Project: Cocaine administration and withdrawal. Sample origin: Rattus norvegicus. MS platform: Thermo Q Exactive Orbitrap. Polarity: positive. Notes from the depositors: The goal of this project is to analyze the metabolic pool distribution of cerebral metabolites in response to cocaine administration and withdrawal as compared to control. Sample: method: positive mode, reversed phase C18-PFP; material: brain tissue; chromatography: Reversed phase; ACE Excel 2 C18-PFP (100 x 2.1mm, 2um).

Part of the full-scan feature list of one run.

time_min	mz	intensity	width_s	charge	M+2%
3.47	866.5	4.8e4	4	-	-
3.47	758.9	4.7e4	4	-	-
3.47	640.4	4.7e4	5	-	-
3.47	579.1	4.7e4	3	-	-
3.47	805.2	4.5e4	5	-	-
3.47	775.4	4.4e4	3	-	-
3.47	827.3	4.3e4	2	-	-
3.47	298.1	4.2e4	4	-	-
3.47	643.4	4.2e4	3	-	-
3.47	437.9	4.1e4	2	-	-
3.47	750.1	4.0e4	4	-	-
3.48	708.7	1.6e5	3	-	-
3.48	359.5	1.4e5	3	-	-
3.48	250.0	1.3e5	2	-	-
3.48	767.3	1.3e5	3	1	-
3.48	594.0	1.3e5	2	-	-
3.48	887.5	1.2e5	4	-	-
3.48	202.1	1.0e5	3	-	-
3.48	604.0	8.8e4	2	-	-
3.48	255.2	8.6e4	2	-	-
3.48	785.2	7.1e4	2	-	-
3.48	241.1	7.0e4	3	-	-
3.48	423.2	6.8e4	3	-	-
3.48	716.4	6.5e4	3	-	-
3.48	447.9	6.1e4	3	-	-
3.48	314.5	6.0e4	4	-	-
3.48	424.2	5.5e4	6	-	-
3.48	593.0	5.1e4	3	-	-
3.48	673.9	5.0e4	2	-	-
3.48	898.6	4.7e4	4	-	-
3.49	884.2	1.7e5	2	1	-
3.49	179.3	1.5e5	2	-	-
3.49	737.1	1.0e5	2	-	-
3.49	445.9	7.9e4	3	-	-
3.49	796.8	7.0e4	2	-	-
3.49	829.6	6.7e4	7	-	-
3.49	910.9	6.5e4	4	-	-
3.49	289.2	5.7e4	5	-	-
3.49	215.1	5.5e4	2	-	-
3.49	803.1	5.3e4	6	-	-
3.49	319.3	4.7e4	2	-	-
3.49	890.1	4.7e4	5	-	-
3.49	616.8	4.0e4	4	-	-
3.49	663.8	4.0e4	4	-	-
3.49	782.5	5.1e4	4	1	-
3.49	947.9	5.0e4	4	-	-
3.49	445.2	4.8e4	3	-	-
3.49	921.6	4.5e4	6	-	-
3.49	857.7	4.4e4	2	-	-
3.49	906.8	4.4e4	4	-	-
3.50	772.6	7.4e4	2	-	-
3.50	806.5	5.7e4	2	-	-
3.50	214.1	5.4e4	4	-	-
3.50	913.4	5.0e4	4	-	-
3.50	854.6	4.1e4	3	-	-
3.51	949.4	1.4e5	3	1	16
3.51	260.1	9.5e4	2	-	-
3.51	635.1	8.1e4	2	-	-
3.51	810.1	7.2e4	4	-	-
3.51	860.2	6.3e4	2	-	-
3.51	912.7	5.0e4	8	-	-
3.51	869.6	4.7e4	5	-	-
3.51	776.6	1.2e5	4	1	-
3.51	710.8	1.1e5	3	-	-
3.51	530.4	8.2e4	2	1	-
3.51	849.4	6.0e4	2	-	-
3.51	838.6	4.8e4	3	-	-
3.52	718.9	1.4e5	3	-	-
3.52	941.6	9.8e4	4	-	-
3.52	776.9	8.3e4	2	-	-
3.52	710.2	6.2e4	3	-	-
3.52	949.0	5.3e4	4	-	-
3.52	864.4	4.8e4	2	-	-
3.52	721.7	4.4e4	2	1	-
3.52	359.6	4.3e4	2	-	-
3.52	707.5	4.2e4	2	-	-
3.53	696.4	1.1e5	2	1	-
3.53	625.8	1.1e5	2	-	-
3.53	348.7	1.1e5	2	-	-
3.53	218.0	8.5e4	4	-	-
3.53	670.5	6.9e4	2	-	-
3.53	970.9	5.2e4	5	-	-
3.53	924.7	4.4e4	7	-	-
3.53	836.4	4.0e4	4	-	-
3.53	720.5	4.0e4	2	-	-
3.53	855.3	4.0e4	1	-	-
3.53	936.3	6.5e4	3	-	-
3.53	699.7	6.3e4	2	-	-
3.53	907.5	4.7e4	3	1	-
3.53	978.6	4.7e4	5	1	-
3.53	895.6	4.3e4	2	-	-
3.53	959.1	4.2e4	3	-	-
3.54	876.8	1.0e5	4	-	-
3.54	390.4	1.0e5	2	1	-
3.54	839.6	5.5e4	2	-	-
3.54	854.0	5.2e4	4	-	-
3.54	786.9	5.1e4	3	-	-
3.54	953.9	4.8e4	3	-	-
3.54	817.5	4.5e4	3	-	-
3.54	416.3	4.3e4	3	-	-
3.55	389.3	1.7e5	2	-	-
3.55	776.2	8.1e4	3	-	-
3.55	613.1	7.9e4	2	-	-
3.55	392.6	7.3e4	3	-	-
3.55	712.0	6.1e4	4	-	-
3.55	610.4	6.1e4	2	1	-
3.55	329.3	4.9e4	4	-	-
3.55	899.1	4.9e4	5	-	-
3.55	750.5	4.5e4	2	-	-
3.55	700.1	4.4e4	2	-	-
3.55	892.2	4.2e4	4	-	-
3.55	962.9	4.0e4	10	-	-
3.55	919.4	6.9e4	5	-	-
3.55	393.0	6.3e4	2	-	-
3.55	600.4	6.2e4	2	-	-
3.55	903.1	4.6e4	4	-	-
3.55	208.1	4.6e4	2	-	-
3.55	376.2	4.3e4	2	-	-
3.55	910.5	3.9e4	2	-	-
3.56	943.7	5.7e4	3	-	-
3.56	873.7	5.5e4	6	-	-
3.56	970.2	5.4e4	6	-	-
3.56	923.0	5.4e4	7	-	-
3.56	861.3	4.5e4	11	-	-
3.56	988.8	4.4e4	4	-	-
3.56	932.1	4.2e4	5	-	-
3.57	930.2	5.8e4	5	-	-
3.57	899.4	5.5e4	6	-	-
3.57	932.7	5.3e4	5	-	-
3.57	746.4	4.7e4	2	-	-
3.57	787.3	4.5e4	4	-	-
3.57	687.2	4.0e4	5	-	-
3.57	306.2	1.3e5	2	1	12
3.57	343.2	7.1e4	2	-	-
3.57	746.9	4.5e4	5	-	-
3.57	820.5	4.4e4	3	1	-
3.57	638.8	4.0e4	4	-	-
3.58	798.4	1.1e5	2	-	-
3.58	304.2	6.7e4	2	-	-
3.58	918.9	5.1e4	9	-	-
3.58	825.3	5.1e4	4	-	-
3.59	90.2	1.5e5	129	-	-
3.59	807.5	1.2e5	2	1	-
3.59	969.1	5.8e4	5	-	-
3.59	954.7	5.5e4	9	-	-
3.59	224.2	4.3e4	5	-	-
3.59	745.7	4.3e4	3	-	-
3.59	290.2	4.3e4	2	1	-
3.59	839.4	4.1e4	4	-	-
3.59	749.3	4.0e4	4	-	-
3.60	806.8	1.4e5	2	-	-
3.60	957.8	8.9e4	2	1	-
3.60	370.7	8.8e4	2	-	-
3.60	740.4	8.0e4	2	1	-
3.60	778.1	6.7e4	4	-	-
3.60	954.0	6.3e4	4	-	-
3.60	889.3	6.2e4	5	-	-
3.60	379.9	6.2e4	3	-	-
3.60	876.1	5.4e4	4	-	-
3.60	972.3	5.0e4	3	-	-
3.60	948.8	4.2e4	3	-	-
3.60	976.7	4.1e4	2	-	-
3.60	841.7	4.0e4	5	-	-
3.60	690.9	1.6e5	3	-	-
3.60	786.8	1.1e5	2	-	-
3.60	934.7	1.0e5	2	-	-
3.60	778.5	7.5e4	2	-	-
3.60	853.1	7.2e4	7	-	-
3.60	905.7	7.1e4	3	-	-
3.60	830.1	6.4e4	3	-	-
3.60	788.2	5.3e4	2	-	-
3.60	948.1	5.2e4	4	-	-
3.60	929.1	5.2e4	5	-	-
3.60	989.4	4.9e4	3	-	-
3.60	624.5	4.7e4	5	-	-
3.60	803.8	4.5e4	3	-	-
3.60	997.5	4.4e4	6	-	-
3.60	717.4	4.0e4	4	-	-
3.61	897.0	8.7e4	3	-	-
3.61	786.4	8.3e4	4	-	-
3.61	832.0	8.1e4	5	-	-
3.61	914.3	7.2e4	3	-	-
3.61	973.2	6.1e4	10	1	-
3.61	832.7	6.0e4	2	1	-
3.61	883.5	5.6e4	7	-	-
3.61	377.2	5.5e4	2	-	-
3.61	162.1	5.3e4	12	-	-
3.61	909.2	4.7e4	3	-	-
3.61	838.3	4.4e4	6	-	-
3.61	854.9	4.4e4	4	-	-
3.61	906.2	4.2e4	10	-	-
3.61	938.4	4.0e4	6	-	-
3.62	869.7	1.4e5	2	1	-
3.62	935.8	1.3e5	2	-	-
3.62	749.0	8.9e4	3	1	-
3.62	911.7	8.6e4	3	-	-
3.62	906.6	6.7e4	3	-	-
3.62	717.9	6.0e4	3	-	-
3.62	831.6	6.0e4	5	-	-
3.62	892.9	5.5e4	7	1	-
